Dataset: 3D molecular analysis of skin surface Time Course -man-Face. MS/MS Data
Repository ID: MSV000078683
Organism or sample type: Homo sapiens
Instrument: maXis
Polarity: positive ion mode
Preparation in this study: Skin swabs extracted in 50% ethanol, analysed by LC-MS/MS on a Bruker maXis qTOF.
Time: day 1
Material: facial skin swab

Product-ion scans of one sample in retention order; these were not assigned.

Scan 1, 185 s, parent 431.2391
  (102.0960;667)
  (123.1190;818)
  (172.1054;712)
  (176.0943;621)
  (202.1688;818)
  (208.0604;621)
  (216.1218;1000)
  (310.2064;621)
  (390.9554;697)
  (403.6975;742)

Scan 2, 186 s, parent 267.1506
  (146.9928;268)
  (149.1045;310)
  (154.0862;262)
  (157.0725;273)
  (174.0270;300)
  (222.0415;268)
  (229.0052;289)
  (249.1073;374)
  (265.1453;1000)
  (265.1792;262)

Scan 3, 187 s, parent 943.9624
  (173.0255;723)
  (345.1397;631)
  (545.0576;615)
  (545.2248;677)
  (679.7342;815)
  (803.7421;677)
  (848.1932;1000)
  (928.4488;646)
  (941.4170;662)
  (942.4493;631)

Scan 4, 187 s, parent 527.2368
  (105.0735;565)
  (203.1148;685)
  (426.6848;554)
  (465.1393;565)
  (468.8639;620)
  (500.9626;576)
  (521.8951;674)
  (525.2150;565)
  (525.2910;674)
  (525.5800;1000)

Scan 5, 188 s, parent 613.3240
  (196.9953;489)
  (267.1526;578)
  (276.9637;567)
  (351.2005;522)
  (577.8103;722)
  (609.6545;856)
  (609.9494;578)
  (610.1362;656)
  (610.6230;634)
  (610.8542;1000)

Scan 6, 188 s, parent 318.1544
  (137.0167;827)
  (177.0516;846)
  (201.1145;827)
  (204.1174;712)
  (207.1484;827)
  (239.0768;788)
  (261.0456;731)
  (273.1316;788)
  (293.6871;1000)
  (302.1651;846)

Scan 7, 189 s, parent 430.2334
  (152.0475;576)
  (160.0701;728)
  (209.1211;576)
  (216.1227;837)
  (217.1234;1000)
  (334.1841;598)
  (350.2131;608)
  (387.3904;685)
  (388.8490;717)
  (393.1150;565)

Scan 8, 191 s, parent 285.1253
  (97.0618;551)
  (118.0987;316)
  (140.8264;459)
  (165.0615;428)
  (199.1214;418)
  (201.1881;347)
  (203.9926;398)
  (234.1299;510)
  (243.2309;326)
  (283.1623;1000)

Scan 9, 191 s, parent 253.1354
  (125.0924;600)
  (166.1602;540)
  (185.1154;860)
  (222.0091;1000)
  (222.1540;540)
  (228.0699;780)
  (237.2189;460)
  (238.1271;820)
  (251.1505;560)
  (251.1883;560)

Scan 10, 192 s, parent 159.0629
  (80.1098;413)
  (98.9852;333)
  (99.0523;397)
  (109.0646;349)
  (116.0358;349)
  (117.0478;270)
  (130.9674;310)
  (141.9650;381)
  (143.9971;397)
  (159.0661;1000)

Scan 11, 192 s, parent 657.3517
  (132.0767;350)
  (286.9426;371)
  (540.6808;392)
  (568.7189;545)
  (620.5688;427)
  (651.4500;448)
  (651.7192;406)
  (654.0585;385)
  (654.7255;455)
  (657.3616;1000)

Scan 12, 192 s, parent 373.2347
  (133.1001;567)
  (146.1088;519)
  (209.1550;1000)
  (210.1644;500)
  (232.9104;529)
  (242.0900;510)
  (283.6951;471)
  (301.1250;548)
  (348.6692;625)
  (371.1933;548)

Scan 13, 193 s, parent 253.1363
  (105.8933;746)
  (123.0462;796)
  (126.0714;847)
  (139.0432;915)
  (171.1225;1000)
  (173.1304;712)
  (174.0850;864)
  (177.0861;831)
  (218.0326;814)
  (251.1504;796)

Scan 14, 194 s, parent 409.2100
  (125.1057;754)
  (211.0596;692)
  (241.0598;661)
  (245.0313;615)
  (245.1279;615)
  (339.2202;631)
  (343.0542;661)
  (356.1413;677)
  (398.8218;1000)
  (405.0823;677)

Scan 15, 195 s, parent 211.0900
  (109.1019;529)
  (118.0359;564)
  (119.0869;541)
  (137.1029;576)
  (156.1013;576)
  (173.1303;670)
  (177.0507;823)
  (202.0526;765)
  (204.7919;612)
  (209.0768;1000)

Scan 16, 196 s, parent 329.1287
  (129.0723;319)
  (131.0561;457)
  (159.9643;406)
  (227.0638;406)
  (231.0852;326)
  (276.1594;341)
  (287.1122;398)
  (292.1950;355)
  (310.0861;413)
  (311.1245;1000)

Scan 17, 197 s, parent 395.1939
  (135.0807;411)
  (209.1124;533)
  (240.1059;555)
  (264.1354;400)
  (266.1869;433)
  (292.1005;422)
  (317.2071;411)
  (370.1700;555)
  (385.7469;622)
  (393.1906;1000)

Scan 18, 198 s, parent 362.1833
  (101.9432;755)
  (160.0223;755)
  (160.1381;943)
  (164.0504;924)
  (201.1287;868)
  (251.0936;1000)
  (263.1013;792)
  (304.1787;717)
  (343.1205;830)
  (347.2101;1000)

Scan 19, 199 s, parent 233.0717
  (137.0936;457)
  (146.9568;444)
  (175.0710;481)
  (184.0337;506)
  (205.0968;543)
  (207.0568;642)
  (211.1087;568)
  (214.2026;148)
  (233.0738;1000)

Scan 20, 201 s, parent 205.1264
  (84.0493;227)
  (135.0531;307)
  (143.9972;163)
  (148.9323;175)
  (177.0889;231)
  (178.1174;386)
  (188.0815;211)
  (192.1042;223)
  (203.0244;211)
  (205.1304;1000)

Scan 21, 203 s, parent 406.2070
  (102.9950;704)
  (172.0481;870)
  (232.1366;1000)
  (244.1476;741)
  (245.1281;870)
  (350.8953;870)
  (358.6852;907)
  (378.1121;778)
  (389.2183;741)
  (403.1782;963)

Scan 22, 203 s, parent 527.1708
  (181.0521;956)
  (251.1159;593)
  (329.6700;637)
  (340.2733;583)
  (462.9108;648)
  (481.2361;648)
  (490.2545;1000)
  (520.5808;879)
  (525.0746;736)
  (525.2370;725)

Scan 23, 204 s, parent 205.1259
  (117.0112;358)
  (139.9021;409)
  (143.9997;379)
  (145.0427;379)
  (145.9021;372)
  (148.0423;350)
  (156.9831;409)
  (166.8101;365)
  (178.1215;1000)
  (179.1255;540)

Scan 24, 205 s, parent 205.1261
  (164.9490;188)
  (170.8701;184)
  (174.0719;210)
  (177.9613;210)
  (178.1194;1000)
  (179.1261;203)
  (181.1107;196)
  (187.0566;177)
  (196.1259;306)
  (203.0868;177)

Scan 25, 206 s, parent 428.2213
  (123.0551;644)
  (276.1564;822)
  (304.1198;616)
  (355.2219;712)
  (357.2165;616)
  (360.2435;740)
  (404.9424;808)
  (411.1537;1000)
  (417.2375;685)
  (426.3197;576)

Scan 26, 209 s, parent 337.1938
  (120.0096;444)
  (145.0832;411)
  (207.0968;522)
  (218.8649;422)
  (223.1580;489)
  (251.0903;433)
  (293.1484;556)
  (328.1499;422)
  (335.1155;433)
  (335.1810;1000)

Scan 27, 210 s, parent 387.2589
  (144.1021;377)
  (182.1191;477)
  (201.1485;516)
  (205.1335;1000)
  (228.1301;531)
  (229.0958;377)
  (284.0135;392)
  (309.1206;477)
  (385.1490;369)
  (385.1872;400)

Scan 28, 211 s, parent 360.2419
  (155.0639;716)
  (160.1332;702)
  (167.0792;836)
  (194.0706;746)
  (201.1214;1000)
  (263.1436;552)
  (305.0752;597)
  (307.1924;582)
  (356.2281;776)
  (360.2378;657)

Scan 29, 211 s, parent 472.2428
  (210.1212;720)
  (213.1323;707)
  (281.1099;800)
  (291.1724;733)
  (298.1417;707)
  (399.2635;600)
  (402.4872;746)
  (457.5354;840)
  (459.5086;1000)
  (464.0764;786)

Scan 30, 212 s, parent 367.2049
  (95.0507;303)
  (201.1797;237)
  (305.1863;250)
  (313.1017;250)
  (349.1414;317)
  (351.9735;322)
  (361.9341;237)
  (365.1403;388)
  (365.1916;295)
  (367.2102;1000)

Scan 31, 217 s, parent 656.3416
  (452.4111;490)
  (468.2183;570)
  (487.2007;530)
  (580.9103;610)
  (612.9890;510)
  (650.6779;660)
  (653.3104;680)
  (654.1958;760)
  (654.7661;640)
  (656.3486;1000)

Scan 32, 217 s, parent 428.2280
  (233.1625;1000)
  (249.1767;481)
  (267.1559;405)
  (280.1661;359)
  (295.1455;351)
  (297.0771;412)
  (372.1179;481)
  (422.4660;344)
  (424.2510;382)
  (426.2456;420)

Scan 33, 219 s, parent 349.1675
  (96.9794;516)
  (217.1400;688)
  (269.0323;625)
  (275.0856;1000)
  (281.1796;766)
  (289.0195;438)
  (289.1887;516)
  (334.0894;656)
  (347.1729;438)
  (349.1666;688)

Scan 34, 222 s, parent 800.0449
  (135.0008;750)
  (285.1249;734)
  (491.2154;703)
  (630.8740;797)
  (665.7458;734)
  (725.5210;672)
  (728.8270;781)
  (740.8148;797)
  (756.4597;1000)
  (757.4454;641)

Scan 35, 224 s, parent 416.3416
  (112.0529;534)
  (193.0902;572)
  (217.1343;476)
  (223.2029;515)
  (265.1100;1000)
  (272.0734;467)
  (272.9872;553)
  (288.7660;553)
  (381.1094;467)
  (401.2002;534)

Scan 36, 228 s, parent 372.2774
  (123.1189;307)
  (160.1319;380)
  (165.0995;344)
  (185.1620;472)
  (213.1590;1000)
  (274.1421;325)
  (291.8717;325)
  (294.1099;319)
  (332.0078;429)
  (353.1619;337)

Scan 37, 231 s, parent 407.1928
  (166.1244;639)
  (189.0764;542)
  (223.1524;569)
  (255.0928;833)
  (285.1620;569)
  (303.1974;556)
  (365.2547;542)
  (367.1858;694)
  (405.1864;1000)
  (405.2389;694)

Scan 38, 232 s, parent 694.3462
  (110.0771;724)
  (243.0169;697)
  (542.3020;671)
  (597.2713;855)
  (597.8016;816)
  (624.0344;697)
  (656.9632;816)
  (660.2167;1000)
  (691.2460;645)
  (692.3659;724)

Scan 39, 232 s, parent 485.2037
  (111.0921;868)
  (182.1567;944)
  (201.1175;736)
  (283.1690;1000)
  (337.1852;755)
  (374.2479;774)
  (406.9753;925)
  (429.2216;792)
  (441.1496;792)
  (475.7590;830)

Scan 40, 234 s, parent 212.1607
  (106.0347;494)
  (149.1325;551)
  (151.1042;607)
  (153.0209;506)
  (166.1628;551)
  (169.0357;607)
  (182.0708;584)
  (184.1688;1000)
  (194.1522;506)
  (210.1438;866)

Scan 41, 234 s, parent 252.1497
  (75.9505;661)
  (113.9230;746)
  (115.9993;1000)
  (120.0751;407)
  (142.9481;661)
  (181.1508;729)
  (195.1060;576)
  (224.0123;661)
  (232.8557;746)
  (242.0900;678)

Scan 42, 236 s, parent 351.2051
  (179.0409;427)
  (209.1097;700)
  (251.1317;573)
  (262.1179;1000)
  (328.1072;400)
  (331.3163;418)
  (332.0956;591)
  (337.0100;454)
  (349.1588;436)
  (349.1935;690)

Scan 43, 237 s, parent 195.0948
  (131.9807;390)
  (133.1012;660)
  (133.9728;310)
  (135.0514;1000)
  (135.1040;540)
  (150.0712;390)
  (152.9546;300)
  (161.0108;420)
  (162.0733;560)
  (195.0972;360)

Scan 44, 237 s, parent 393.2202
  (113.0580;339)
  (183.0982;349)
  (236.2483;385)
  (262.1243;459)
  (285.8884;468)
  (328.1685;404)
  (391.1429;404)
  (391.2173;642)
  (391.3218;468)
  (393.2215;1000)

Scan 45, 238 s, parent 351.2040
  (139.0419;676)
  (211.1351;676)
  (247.8624;716)
  (252.0251;676)
  (279.7135;595)
  (287.0878;608)
  (293.2206;649)
  (321.7966;852)
  (349.1402;649)
  (349.1848;1000)

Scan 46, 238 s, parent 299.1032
  (132.0585;779)
  (163.0706;508)
  (169.0695;525)
  (228.2865;508)
  (257.2431;542)
  (258.2521;678)
  (277.2657;441)
  (281.1667;661)
  (297.1714;1000)
  (297.2043;644)

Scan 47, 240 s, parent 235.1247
  (95.8946;938)
  (119.0891;1000)
  (131.0015;833)
  (197.0288;667)
  (215.1649;729)
  (219.2096;688)
  (230.2027;792)
  (235.1282;729)

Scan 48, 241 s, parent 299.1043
  (95.0933;283)
  (127.1463;338)
  (168.9269;338)
  (203.0923;331)
  (247.7930;338)
  (251.1014;352)
  (261.1286;324)
  (279.1393;600)
  (297.1609;1000)
  (297.2380;310)

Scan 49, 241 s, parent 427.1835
  (105.0674;395)
  (151.0772;436)
  (193.1205;387)
  (223.1343;331)
  (247.1606;387)
  (293.0054;355)
  (329.8937;363)
  (351.2041;339)
  (384.1574;355)
  (427.1898;1000)

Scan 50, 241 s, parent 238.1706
  (105.0368;786)
  (144.0877;606)
  (152.9125;541)
  (165.0230;524)
  (193.0873;885)
  (195.1031;705)
  (203.1235;771)
  (220.1742;1000)
  (221.1498;656)
  (236.1287;574)

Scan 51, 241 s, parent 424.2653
  (137.0610;862)
  (164.9233;1000)
  (206.8248;823)
  (243.1190;745)
  (253.1381;862)
  (253.1983;804)
  (346.1908;1000)
  (356.1224;901)
  (406.2727;921)
  (421.1368;843)

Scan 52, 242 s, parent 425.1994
  (177.0280;1000)
  (225.1130;755)
  (226.9532;694)
  (241.1434;755)
  (300.1175;776)
  (326.1094;755)
  (340.9933;837)
  (387.1440;673)
  (405.0426;776)
  (423.2267;857)

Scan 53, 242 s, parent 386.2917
  (140.1046;369)
  (160.1282;315)
  (199.1821;1000)
  (227.1787;654)
  (229.1412;292)
  (331.2294;308)
  (361.1583;315)
  (370.2163;377)
  (384.2135;415)
  (386.2928;300)

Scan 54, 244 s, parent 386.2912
  (107.9265;1000)
  (149.1023;611)
  (227.1271;407)
  (228.1863;685)
  (248.9727;472)
  (273.2148;472)
  (293.1522;417)
  (332.1609;426)
  (338.1143;472)
  (343.1945;472)

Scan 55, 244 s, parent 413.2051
  (105.0696;889)
  (244.1257;1000)
  (249.1517;667)
  (277.0933;648)
  (297.1458;797)
  (301.1423;833)
  (341.0961;759)
  (366.1872;741)
  (374.1403;815)
  (411.4161;667)

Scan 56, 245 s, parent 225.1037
  (97.9698;698)
  (109.0958;868)
  (123.1147;830)
  (126.9625;623)
  (168.0977;415)
  (208.0146;1000)
  (209.1558;811)

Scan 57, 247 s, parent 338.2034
  (148.9348;672)
  (192.8803;586)
  (253.7533;571)
  (276.7325;628)
  (279.1979;600)
  (312.8625;814)
  (316.9772;657)
  (319.1886;615)
  (336.1814;1000)
  (336.2544;700)

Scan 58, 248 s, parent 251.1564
  (95.0856;700)
  (158.9666;675)
  (227.9286;725)
  (229.1110;612)
  (230.1122;700)
  (233.1534;1000)
  (241.0908;625)
  (249.0995;525)
  (249.1401;888)
  (249.1862;512)

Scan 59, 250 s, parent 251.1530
  (136.9237;914)
  (155.1034;894)
  (211.0192;745)
  (215.1417;809)
  (232.0849;958)
  (233.0987;765)
  (233.1504;1000)
  (249.1956;532)

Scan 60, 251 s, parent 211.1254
  (97.9955;1000)
  (119.0872;714)
  (128.1134;839)
  (153.0531;554)
  (161.1322;625)
  (191.1457;929)
  (191.2447;589)
  (197.1549;786)
  (209.0782;786)
  (209.1099;518)

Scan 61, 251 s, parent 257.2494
  (130.0649;756)
  (183.1334;1000)
  (198.1847;955)
  (199.1693;800)
  (199.9622;822)
  (212.1978;822)
  (215.2091;1000)
  (217.0231;600)
  (221.1562;978)
  (239.1451;800)

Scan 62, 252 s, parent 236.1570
  (78.0655;685)
  (105.0340;945)
  (152.0624;907)
  (179.0702;537)
  (183.1225;704)
  (193.0876;704)
  (196.8503;204)
  (212.9609;815)
  (213.7865;1000)
  (219.1332;648)

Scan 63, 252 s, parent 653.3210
  (130.1034;836)
  (159.0872;776)
  (241.1311;761)
  (570.2913;836)
  (596.5275;911)
  (615.7988;911)
  (620.5710;1000)
  (624.5667;791)
  (630.9395;836)
  (649.5771;851)

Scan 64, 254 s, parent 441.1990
  (219.1008;750)
  (240.8777;691)
  (245.1468;662)
  (250.9897;647)
  (276.7885;632)
  (280.9697;647)
  (399.7009;677)
  (413.8824;647)
  (429.9890;662)
  (439.2226;1000)

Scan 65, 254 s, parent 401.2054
  (107.0887;923)
  (171.1043;769)
  (204.0893;673)
  (227.1331;904)
  (295.2311;904)
  (339.9209;1000)
  (352.1415;711)
  (384.2163;673)
  (399.2037;865)
  (399.3150;846)

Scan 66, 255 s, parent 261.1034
  (123.0286;1000)
  (126.9423;597)
  (133.0828;952)
  (157.0529;597)
  (160.0300;581)
  (192.9051;500)
  (200.0014;597)
  (203.0415;742)
  (239.0310;549)
  (248.1224;484)

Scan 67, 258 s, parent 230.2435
  (128.1018;274)
  (142.0617;294)
  (149.0996;384)
  (158.9765;226)
  (181.9578;253)
  (198.8459;233)
  (206.9452;397)
  (214.0684;315)
  (216.9359;267)
  (230.2457;1000)

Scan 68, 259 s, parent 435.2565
  (155.0784;930)
  (189.1253;948)
  (238.1759;790)
  (241.9813;790)
  (249.1638;825)
  (339.2125;1000)
  (363.1242;790)
  (393.0711;825)
  (418.2376;930)
  (419.2843;790)

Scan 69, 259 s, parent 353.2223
  (125.0566;591)
  (176.9244;535)
  (201.1709;619)
  (215.1473;507)
  (241.1307;591)
  (251.1817;648)
  (310.1325;662)
  (351.0960;535)
  (351.1796;845)
  (351.2094;1000)

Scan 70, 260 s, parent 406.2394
  (127.0745;273)
  (151.0037;279)
  (171.1103;284)
  (217.1461;432)
  (227.1241;443)
  (245.1383;787)
  (344.0868;301)
  (369.2259;268)
  (387.0689;301)
  (387.2368;1000)

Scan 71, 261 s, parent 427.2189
  (143.1145;318)
  (153.0995;349)
  (171.0962;421)
  (218.1528;325)
  (249.0947;373)
  (373.1893;381)
  (373.2393;389)
  (388.2091;318)
  (423.2958;397)
  (425.2259;1000)

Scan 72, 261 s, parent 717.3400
  (228.1340;622)
  (309.1098;1000)
  (331.0984;633)
  (567.1860;766)
  (614.3387;722)
  (672.7007;700)
  (705.0118;644)
  (711.0159;656)
  (711.3674;678)
  (711.6966;689)

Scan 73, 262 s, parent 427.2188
  (121.1044;635)
  (165.1176;529)
  (226.9499;506)
  (267.0251;494)
  (339.2273;482)
  (359.4351;482)
  (373.2087;482)
  (405.2343;553)
  (425.2157;964)
  (425.2441;1000)

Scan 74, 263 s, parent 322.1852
  (120.0663;596)
  (121.0540;545)
  (133.1078;384)
  (145.0904;1000)
  (215.2262;545)
  (221.0995;424)
  (249.1388;586)
  (264.2032;374)
  (305.1790;455)
  (320.1843;374)

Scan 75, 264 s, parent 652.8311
  (207.1573;393)
  (236.1290;444)
  (270.1862;385)
  (337.2059;444)
  (337.9237;1000)
  (339.9214;812)
  (353.6895;453)
  (363.1392;530)
  (429.1229;376)
  (617.3109;393)

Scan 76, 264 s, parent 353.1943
  (123.1191;843)
  (242.1458;706)
  (288.9217;784)
  (292.9376;1000)
  (337.8180;843)
  (341.7397;706)
  (351.0891;804)
  (351.1339;706)
  (351.2154;902)
  (353.1910;765)

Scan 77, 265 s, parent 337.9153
  (135.0508;719)
  (137.0962;702)
  (246.1233;930)
  (261.1618;913)
  (267.1265;790)
  (285.1823;719)
  (295.1526;930)
  (328.1542;1000)
  (335.1834;737)
  (335.2223;930)

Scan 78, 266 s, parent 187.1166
  (130.0103;759)
  (147.9889;814)
  (155.9673;908)
  (162.0226;444)
  (163.1188;778)
  (169.0901;574)
  (174.9448;1000)
  (185.1154;704)
  (185.1344;685)

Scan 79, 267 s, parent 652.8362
  (119.0654;282)
  (133.1080;271)
  (207.0742;266)
  (337.1876;277)
  (337.2292;287)
  (337.9203;564)
  (338.2043;314)
  (339.9199;1000)
  (622.6678;266)
  (636.3249;266)

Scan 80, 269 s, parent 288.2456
  (106.0633;336)
  (160.0626;293)
  (160.9779;329)
  (170.1683;314)
  (183.0577;314)
  (188.9969;264)
  (233.1747;264)
  (252.2325;1000)
  (253.2301;271)
  (259.0559;264)

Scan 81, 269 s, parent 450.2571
  (80.9599;455)
  (223.0572;464)
  (235.1390;436)
  (245.1357;836)
  (337.9144;1000)
  (339.9281;664)
  (349.1971;491)
  (397.2267;418)
  (432.2948;518)
  (435.2835;427)

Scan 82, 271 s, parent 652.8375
  (333.0936;231)
  (337.1127;243)
  (337.1597;215)
  (337.9233;1000)
  (339.9215;514)
  (501.0434;211)
  (605.8329;263)
  (608.9280;243)
  (614.2782;215)
  (650.7236;223)

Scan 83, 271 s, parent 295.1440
  (89.9707;778)
  (183.0335;714)
  (193.0156;429)
  (195.2061;413)
  (204.9317;444)
  (264.1225;1000)
  (275.1750;730)
  (277.1925;619)
  (293.1419;603)
  (293.1733;619)

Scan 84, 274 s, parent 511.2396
  (208.0663;824)
  (225.1339;877)
  (295.1935;737)
  (435.2961;859)
  (450.1620;754)
  (450.2760;754)
  (452.2292;859)
  (463.7075;1000)
  (472.9417;702)
  (509.3416;754)

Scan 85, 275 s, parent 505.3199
  (93.0703;762)
  (155.0911;746)
  (228.1751;1000)
  (250.1863;898)
  (257.0706;712)
  (268.0541;712)
  (448.1753;746)
  (459.2354;695)
  (460.8746;661)
  (470.2102;762)

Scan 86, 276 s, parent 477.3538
  (97.1128;136)
  (192.0630;133)
  (212.1688;142)
  (235.0935;148)
  (250.1799;1000)
  (251.1870;319)
  (340.8170;133)
  (421.2846;136)
  (442.6982;136)
  (475.2814;194)

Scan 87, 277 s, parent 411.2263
  (155.0937;1000)
  (197.9157;854)
  (199.0654;875)
  (213.0365;875)
  (346.9250;708)
  (363.1014;979)
  (363.9438;979)
  (395.1978;875)
  (409.2280;812)
  (409.2756;917)

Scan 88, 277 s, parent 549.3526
  (147.0777;393)
  (177.0599;477)
  (235.1118;477)
  (250.1770;1000)
  (268.8271;383)
  (274.9409;439)
  (321.1650;439)
  (433.7904;421)
  (508.5787;533)
  (509.9890;533)

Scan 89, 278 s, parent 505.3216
  (233.0380;729)
  (243.0727;796)
  (277.1396;983)
  (283.1155;712)
  (315.8794;729)
  (344.1390;763)
  (361.1847;712)
  (393.1112;1000)
  (433.0857;712)
  (491.2905;746)

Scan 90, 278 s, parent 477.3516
  (249.1485;213)
  (250.1791;1000)
  (251.1830;473)
  (299.1493;232)
  (323.1903;217)
  (379.1073;271)
  (385.2118;232)
  (457.3011;232)
  (475.1950;222)
  (475.2367;208)

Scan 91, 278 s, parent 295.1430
  (107.0493;293)
  (122.1054;329)
  (131.0859;439)
  (133.9129;354)
  (139.1122;293)
  (154.8929;226)
  (229.0749;238)
  (293.1847;342)
  (293.2169;281)
  (295.1456;1000)

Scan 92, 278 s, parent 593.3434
  (209.0751;485)
  (219.0801;612)
  (352.1826;466)
  (365.1736;708)
  (390.2594;505)
  (514.2629;1000)
  (531.2997;379)
  (534.4238;417)
  (588.8427;476)
  (593.3450;718)

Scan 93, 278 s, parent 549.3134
  (144.0902;847)
  (145.0331;827)
  (289.9137;866)
  (413.9066;1000)
  (457.6629;750)
  (481.0832;692)
  (488.4361;750)
  (501.1995;750)
  (529.4983;712)
  (531.2401;885)

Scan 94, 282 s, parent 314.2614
  (115.0346;491)
  (151.0968;500)
  (209.1183;473)
  (223.1315;527)
  (228.1901;436)
  (276.2490;455)
  (278.2455;1000)
  (293.7010;446)
  (295.2202;527)
  (297.2590;609)

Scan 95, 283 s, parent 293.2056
  (159.0670;857)
  (166.0423;698)
  (185.1587;857)
  (263.0885;889)
  (265.0582;682)
  (267.0937;682)
  (275.1951;603)
  (275.2157;698)
  (275.9778;872)
  (291.1555;1000)

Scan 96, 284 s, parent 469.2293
  (154.0889;631)
  (210.1269;476)
  (266.2585;429)
  (310.0945;572)
  (337.1008;476)
  (383.1794;405)
  (402.0760;512)
  (466.2483;417)
  (467.2161;1000)
  (467.2497;524)

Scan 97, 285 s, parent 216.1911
  (119.9858;1000)
  (169.9867;955)
  (188.0160;750)
  (198.1873;887)
  (209.0867;205)
  (214.2590;841)

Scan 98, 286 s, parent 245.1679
  (111.0796;391)
  (135.0508;576)
  (160.9931;424)
  (163.1468;880)
  (171.9906;348)
  (181.1590;1000)
  (227.1507;543)
  (227.9076;359)
  (228.2353;457)
  (229.1834;522)

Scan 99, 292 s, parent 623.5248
  (123.0838;197)
  (183.9610;247)
  (244.2128;218)
  (262.2185;234)
  (323.2648;1000)
  (324.3004;239)
  (403.9298;197)
  (483.0672;180)
  (620.3756;193)
  (621.2434;180)

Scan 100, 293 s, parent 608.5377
  (123.1081;489)
  (323.2637;1000)
  (324.2714;367)
  (365.1292;338)
  (514.1636;367)
  (533.5864;403)
  (573.5897;446)
  (590.3747;360)
  (605.4218;453)
  (605.8871;403)

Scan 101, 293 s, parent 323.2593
  (174.0616;300)
  (177.9110;269)
  (197.1354;295)
  (206.0703;223)
  (219.1864;289)
  (233.1111;320)
  (262.2156;1000)
  (263.2285;457)
  (286.2825;223)
  (321.2236;269)

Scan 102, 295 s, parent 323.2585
  (101.0430;392)
  (135.0484;333)
  (147.1113;529)
  (180.0863;529)
  (181.0062;480)
  (262.2154;1000)
  (265.2267;343)
  (293.1658;588)
  (321.1945;382)
  (321.2980;441)

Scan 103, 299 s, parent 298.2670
  (93.0598;169)
  (138.9737;173)
  (182.0305;169)
  (221.1559;163)
  (240.2348;332)
  (250.2578;199)
  (257.2428;153)
  (278.2506;212)
  (280.2632;1000)
  (281.2614;440)

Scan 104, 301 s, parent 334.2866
  (171.1015;146)
  (233.1815;137)
  (240.2414;131)
  (277.2884;146)
  (279.2372;161)
  (298.2786;214)
  (316.2838;581)
  (317.2872;193)
  (332.2692;155)
  (334.2915;1000)

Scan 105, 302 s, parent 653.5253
  (99.0443;361)
  (162.0553;389)
  (233.0681;354)
  (338.1285;375)
  (338.2696;1000)
  (339.2626;347)
  (468.8167;319)
  (490.8313;368)
  (610.4754;361)
  (633.3103;361)

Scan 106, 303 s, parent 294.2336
  (109.0624;450)
  (149.1289;380)
  (158.9590;370)
  (159.0870;400)
  (161.1344;390)
  (195.1337;370)
  (209.1641;420)
  (211.0682;400)
  (277.2155;1000)
  (281.1128;450)

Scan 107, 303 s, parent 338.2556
  (97.9698;610)
  (137.1288;561)
  (142.9435;719)
  (151.1141;634)
  (186.8662;695)
  (209.0753;537)
  (280.9098;610)
  (293.1489;817)
  (294.2063;561)
  (336.2102;1000)

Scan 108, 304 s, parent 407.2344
  (122.0484;873)
  (226.8604;728)
  (279.2045;909)
  (329.9665;873)
  (330.9470;1000)
  (338.2718;618)
  (360.8975;782)
  (366.1683;673)
  (405.1950;637)
  (405.2270;637)

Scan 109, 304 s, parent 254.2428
  (96.0079;966)
  (119.0872;845)
  (123.1259;1000)
  (125.1326;776)
  (174.0721;759)
  (179.1396;776)
  (219.1835;862)
  (220.1805;966)
  (237.2192;811)
  (246.7826;897)

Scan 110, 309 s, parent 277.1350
  (88.9373;923)
  (148.1441;923)
  (173.1383;808)
  (192.9326;788)
  (215.1855;731)
  (217.0815;847)
  (239.0463;847)
  (242.1210;847)
  (253.1098;750)
  (255.9580;1000)

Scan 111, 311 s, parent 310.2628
  (177.1577;1000)
  (197.1016;661)
  (241.1032;981)
  (252.2083;604)
  (255.9008;812)
  (284.2451;755)
  (293.1726;868)
  (299.8141;661)
  (308.1558;812)
  (308.1907;925)

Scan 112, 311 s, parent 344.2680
  (113.0558;292)
  (131.0813;241)
  (205.9130;226)
  (240.2307;1000)
  (247.1201;241)
  (251.0023;278)
  (285.2115;526)
  (287.2023;343)
  (291.1587;292)
  (342.3359;256)

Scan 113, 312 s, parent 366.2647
  (87.0907;1000)
  (93.0781;763)
  (110.0751;729)
  (156.0755;763)
  (281.0933;661)
  (315.1867;678)
  (323.8671;627)
  (326.1922;678)
  (348.2497;729)
  (364.2059;1000)

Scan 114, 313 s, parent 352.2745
  (115.8880;654)
  (154.8855;769)
  (182.1220;827)
  (239.1703;904)
  (243.0232;693)
  (307.1786;827)
  (310.7117;1000)
  (341.1588;808)
  (350.2358;693)
  (350.3215;846)

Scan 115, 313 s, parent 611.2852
  (125.9286;1000)
  (135.1295;750)
  (158.1098;696)
  (227.1182;732)
  (250.8827;732)
  (309.1211;750)
  (326.2785;786)
  (337.1965;750)
  (338.2536;875)
  (362.9156;786)

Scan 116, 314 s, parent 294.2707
  (96.0839;473)
  (105.9364;419)
  (154.0593;785)
  (197.0459;527)
  (223.1674;430)
  (233.1050;602)
  (242.8526;495)
  (255.0834;473)
  (277.2160;527)
  (294.2669;1000)

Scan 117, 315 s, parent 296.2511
  (237.1362;339)
  (238.1517;387)
  (242.9548;395)
  (258.2462;306)
  (269.0750;411)
  (274.1097;436)
  (279.1976;331)
  (279.2276;339)
  (294.2334;371)
  (296.2541;1000)

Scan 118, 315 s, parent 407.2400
  (112.0255;979)
  (119.0849;918)
  (122.0372;877)
  (136.1214;775)
  (137.0961;857)
  (181.1054;1000)
  (302.0133;837)
  (306.3069;775)
  (365.1786;898)
  (404.2298;959)
